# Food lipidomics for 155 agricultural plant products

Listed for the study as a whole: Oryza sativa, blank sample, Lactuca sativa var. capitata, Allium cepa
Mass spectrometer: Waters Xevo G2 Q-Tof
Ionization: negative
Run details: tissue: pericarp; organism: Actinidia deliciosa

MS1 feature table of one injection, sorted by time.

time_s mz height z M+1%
465 146.966 5.9e2 - -
467 749.613 6.3e2 - -
470 801.675 3.0e3 - -
470 841.766 7.9e2 - -
471 802.680 1.8e3 1 28
471 176.845 1.3e3 - -
471 748.615 3.9e3 1 74
473 750.626 8.6e2 - -
473 299.204 6.8e2 - -
474 176.843 1.1e3 - -
474 750.614 6.2e2 - -
475 180.838 8.3e2 - -
476 100.933 1.9e3 - -
478 195.811 7.2e2 - -
480 180.840 1.0e3 - -
483 176.843 8.6e2 - -
484 197.806 6.3e2 - -
485 299.201 6.6e2 - -
486 176.845 1.1e3 - -
490 669.438 7.0e2 - -
491 176.843 1.3e3 - -
491 299.204 5.8e2 - -
495 109.041 8.3e2 - -
501 191.017 7.6e2 - -
502 739.690 9.2e2 1 41
503 739.697 9.5e2 - -
504 299.198 5.7e2 - -
504 740.706 6.5e2 - -
506 176.844 1.1e3 - -
507 176.842 1.1e3 - -
514 917.785 6.2e2 - -
515 176.842 1.3e3 - -
515 1053.843 7.7e2 - -
516 109.040 6.7e2 - -
518 299.206 7.1e2 - -
518 299.200 7.3e2 - -
520 180.839 1.1e3 - -
524 300.205 5.7e2 - -
528 197.809 5.7e2 - -
530 767.730 2.1e3 1 71
532 195.813 6.2e2 - -
543 176.844 1.2e3 - -
543 100.934 1.2e3 - -
543 299.201 8.5e2 - -
544 180.840 9.3e2 - -
546 178.842 2.0e3 - -
546 109.040 6.1e2 - -
547 158.976 9.7e2 - -
550 975.836 1.1e3 - -
552 180.840 9.8e2 - -
553 158.976 1.0e3 - -
555 797.767 6.7e2 - -
556 795.759 2.8e3 - -
556 974.808 6.2e2 - -
557 796.766 1.5e3 1 35
557 299.202 7.6e2 - -
558 180.838 7.9e2 - -
560 180.840 8.2e2 - -
560 796.773 7.2e2 1 42
561 299.204 6.4e2 - -
562 158.975 1.2e3 - -
567 109.040 6.0e2 - -
568 1034.843 7.9e2 - -
570 144.882 7.6e2 - -
571 180.842 7.6e2 - -
572 101.931 6.3e2 - -
575 180.841 8.6e2 - -
577 1003.869 6.7e2 - -
579 1004.872 6.7e2 - -
579 158.973 6.7e2 - -
581 176.843 1.5e3 - -
584 824.795 1.7e3 1 39
584 158.975 1.1e3 - -
585 823.790 2.0e3 - -
586 100.932 1.1e3 - -
588 180.840 8.8e2 - -
588 322.714 6.1e2 - -
595 100.933 1.3e3 - -
598 299.201 8.7e2 - -
602 109.039 1.0e3 - -
603 180.839 1.2e3 - -
603 299.198 6.6e2 - -
604 180.841 9.4e2 - -
609 176.843 1.4e3 - -
609 299.204 6.7e2 - -
610 178.842 1.9e3 - -
611 852.825 1.1e3 - -
612 852.817 1.2e3 - -
613 851.820 1.6e3 - -
619 109.041 5.8e2 - -
621 100.937 6.7e2 - -
624 109.039 6.2e2 - -
629 299.201 5.8e2 - -
631 124.053 6.0e2 - -
632 180.841 8.8e2 - -
634 109.040 6.2e2 - -
635 299.201 6.4e2 - -
638 879.850 1.2e3 - -
639 197.807 7.3e2 - -
641 880.851 7.0e2 - -
